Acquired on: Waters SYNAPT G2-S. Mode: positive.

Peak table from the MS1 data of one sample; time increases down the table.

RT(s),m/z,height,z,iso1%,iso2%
1162,379.793,2.7e2,-,-,-
1162,319.817,2.7e2,-,-,-
1162,539.751,2.3e2,-,-,-
1167,407.791,5.4e2,-,-,-
1167,345.857,5.1e2,-,-,-
1167,296.904,4.1e2,-,-,-
1167,696.246,3.8e2,-,-,-
1167,613.152,3.8e2,-,-,-
1167,404.799,3.6e2,-,-,-
1167,418.877,3.5e2,-,-,-
1167,340.847,3.3e2,-,-,-
1167,464.774,2.8e2,-,-,-
1167,440.793,2.7e2,-,-,-
1167,343.830,2.6e2,-,-,-
1167,428.772,2.4e2,-,-,-
1167,507.778,2.3e2,-,-,-
1167,456.766,1.8e2,-,-,-
1167,502.766,1.8e2,-,-,-
1171,339.829,7.6e2,-,-,-
1171,308.865,7.3e2,-,-,-
1171,469.787,5.4e2,-,-,-
1171,391.813,5.3e2,-,-,-
1171,348.064,3.6e2,-,-,-
1171,270.911,3.5e2,-,-,-
1171,475.776,3.0e2,-,-,-
1171,239.875,2.5e2,-,-,-
1171,439.821,2.4e2,-,-,-
1171,462.796,2.1e2,-,-,-
1171,568.741,1.8e2,-,-,-
1175,538.287,5.4e2,-,-,-
1175,348.888,3.9e2,-,-,-
1175,395.796,3.8e2,-,-,-
1175,402.815,3.7e2,-,-,-
1175,554.240,3.7e2,2,93,-
1175,355.804,3.5e2,-,-,-
1175,467.784,3.3e2,-,-,-
1175,447.781,3.1e2,-,-,-
1175,477.778,3.0e2,-,-,-
1175,361.823,3.0e2,-,-,-
1175,441.787,2.8e2,-,-,-
1179,408.792,5.3e2,-,-,-
1179,439.810,2.6e2,-,-,-
1179,394.791,2.4e2,-,-,-
1183,419.777,5.3e2,-,-,-
1183,323.833,3.0e2,-,-,-
1183,429.768,2.9e2,-,-,-
1183,401.812,2.7e2,-,-,-
1183,387.799,2.5e2,-,-,-
1183,489.766,2.2e2,-,-,-
1183,312.836,1.9e2,-,-,-
1187,301.850,6.2e2,-,-,-
1187,363.820,5.0e2,-,-,-
1187,437.814,4.7e2,-,-,-
1187,474.769,4.4e2,-,-,-
1187,370.829,4.0e2,-,-,-
1187,462.776,3.7e2,-,-,-
1187,362.820,2.7e2,-,-,-
1187,372.818,2.6e2,-,-,-
1187,326.864,2.5e2,-,-,-
1187,299.836,2.4e2,-,-,-
1190,554.248,7.8e2,-,-,-
1190,354.869,3.8e2,-,-,-
1190,467.817,3.1e2,-,-,-
1190,241.883,2.6e2,-,-,-
1195,324.834,5.8e2,-,-,-
1195,331.844,5.3e2,-,-,-
1195,319.843,4.6e2,-,-,-
1195,418.779,4.4e2,-,-,-
1195,332.848,3.3e2,-,-,-
1195,592.211,3.2e2,-,-,-
1195,414.768,3.1e2,-,-,-
1195,293.877,2.9e2,-,-,-
1195,451.787,2.8e2,-,-,-
1195,389.777,2.7e2,-,-,-
1198,385.842,1.3e3,1,37,-
1198,262.860,8.0e2,-,-,-
1198,347.816,7.6e2,-,-,-
1198,309.857,5.1e2,-,-,-
1198,477.767,4.9e2,-,-,-
1198,385.804,4.8e2,-,-,-
1198,469.782,4.6e2,-,-,-
1198,408.826,4.6e2,-,-,-
1198,403.803,4.3e2,-,-,-
1198,424.894,3.8e2,-,-,-
1198,345.850,3.7e2,-,-,-
1198,386.804,3.4e2,-,-,-
1198,361.814,3.4e2,-,-,-
1198,404.808,3.0e2,-,-,-
1198,468.753,2.8e2,-,-,-
1198,471.781,2.8e2,-,-,-
1198,461.764,2.6e2,-,-,-
1198,570.214,2.3e2,-,-,-
1198,426.789,2.3e2,-,-,-
1203,399.806,7.2e2,-,-,-
1203,399.791,3.7e2,-,-,-
1203,349.846,3.6e2,-,-,-
1203,464.784,3.5e2,-,-,-
1203,529.764,3.5e2,-,-,-
1203,381.810,3.1e2,-,-,-
1203,330.853,2.8e2,-,-,-
1203,387.814,2.4e2,-,-,-
1203,417.798,1.8e2,-,-,-
1207,376.855,4.7e2,-,-,-
1207,434.777,4.3e2,-,-,-
1207,341.826,2.9e2,-,-,-
1207,363.854,2.7e2,-,-,-
1207,346.849,2.2e2,-,-,-
1207,544.721,2.0e2,-,-,-
1211,357.834,2.5e2,-,-,-
1211,539.730,2.1e2,-,-,-
1215,336.863,4.9e2,-,-,-
1215,368.838,4.5e2,-,-,-
1215,392.807,4.3e2,-,-,-
1215,330.842,4.2e2,-,-,-
1215,400.800,3.7e2,-,-,-
1215,319.853,3.3e2,-,-,-
1215,371.821,2.9e2,-,-,-
1215,398.897,2.2e2,-,-,-
1215,351.832,1.9e2,-,-,-
1218,347.855,6.8e2,-,-,-
1218,417.776,4.5e2,-,-,-
1218,480.784,3.3e2,-,-,-
1218,401.772,2.5e2,-,-,-
1218,367.801,2.3e2,-,-,-
1223,367.833,1.0e3,-,-,-
1223,339.833,9.6e2,-,-,-
1223,447.803,5.4e2,-,-,-
1223,461.773,4.6e2,-,-,-
1223,289.857,3.7e2,-,-,-
1223,479.753,3.6e2,-,-,-
1223,421.780,3.5e2,-,-,-
1223,394.789,3.3e2,-,-,-
1223,406.790,3.3e2,-,-,-
1223,486.761,3.2e2,-,-,-
1223,519.737,3.1e2,-,-,-
1223,319.820,3.0e2,-,-,-
1223,340.806,2.8e2,-,-,-
1223,355.806,2.5e2,-,-,-
1223,296.834,2.4e2,-,-,-
1226,365.104,7.9e2,-,-,-
1226,389.815,5.2e2,-,-,-
1226,492.774,5.1e2,-,-,-
1226,340.839,4.9e2,-,-,-
1226,352.829,4.6e2,-,-,-
1226,345.859,3.9e2,-,-,-
1226,412.764,3.5e2,-,-,-
1226,201.888,3.4e2,-,-,-
1226,390.820,3.3e2,-,-,-
1226,431.804,2.9e2,-,-,-
1226,304.893,2.6e2,-,-,-
1226,501.773,2.2e2,-,-,-
1226,341.843,2.2e2,-,-,-
1226,460.804,1.7e2,-,-,-
1231,335.866,8.5e2,-,-,-
1231,330.848,7.4e2,-,-,-
1231,331.841,6.8e2,-,-,-
1231,485.794,3.3e2,-,-,-
1231,286.920,3.3e2,-,-,-
1231,359.836,2.8e2,-,-,-
1231,414.804,2.7e2,-,-,-
1231,377.855,2.5e2,-,-,-
1231,295.194,2.3e2,-,-,-
1231,427.791,2.1e2,-,-,-
1231,383.805,2.1e2,-,-,-
1231,417.817,2.1e2,-,-,-
1235,262.857,6.7e2,-,-,-
1235,357.806,4.5e2,-,-,-
1235,432.800,4.0e2,-,-,-
1235,410.788,3.2e2,-,-,-
1235,435.790,3.1e2,-,-,-
1235,438.826,3.0e2,-,-,-
1235,501.762,2.9e2,-,-,-
1235,354.869,2.8e2,-,-,-
1235,401.819,1.9e2,-,-,-
1239,400.809,2.5e2,-,-,-
1239,276.921,2.4e2,-,-,-
1239,386.851,2.3e2,-,-,-
1239,451.756,2.1e2,-,-,-
1243,290.856,6.1e2,-,-,-
1243,364.821,4.6e2,-,-,-
1243,308.860,4.5e2,-,-,-
1243,405.848,3.5e2,-,-,-
1243,484.761,3.2e2,-,-,-
1243,509.747,3.2e2,-,-,-
1243,475.803,2.7e2,-,-,-
1243,326.835,2.5e2,-,-,-
1246,262.864,6.2e2,-,-,-
1246,464.780,5.1e2,-,-,-
1246,370.840,4.1e2,-,-,-
1246,336.856,3.4e2,-,-,-
1246,302.890,3.1e2,-,-,-
1246,370.051,2.9e2,-,-,-
1246,285.887,2.9e2,-,-,-
1246,235.873,2.6e2,-,-,-
1246,489.774,2.6e2,-,-,-
1246,252.900,2.3e2,-,-,-
1246,480.747,2.3e2,-,-,-
1251,295.839,6.3e2,-,-,-
1251,477.776,4.7e2,-,-,-
1251,356.808,4.5e2,-,-,-
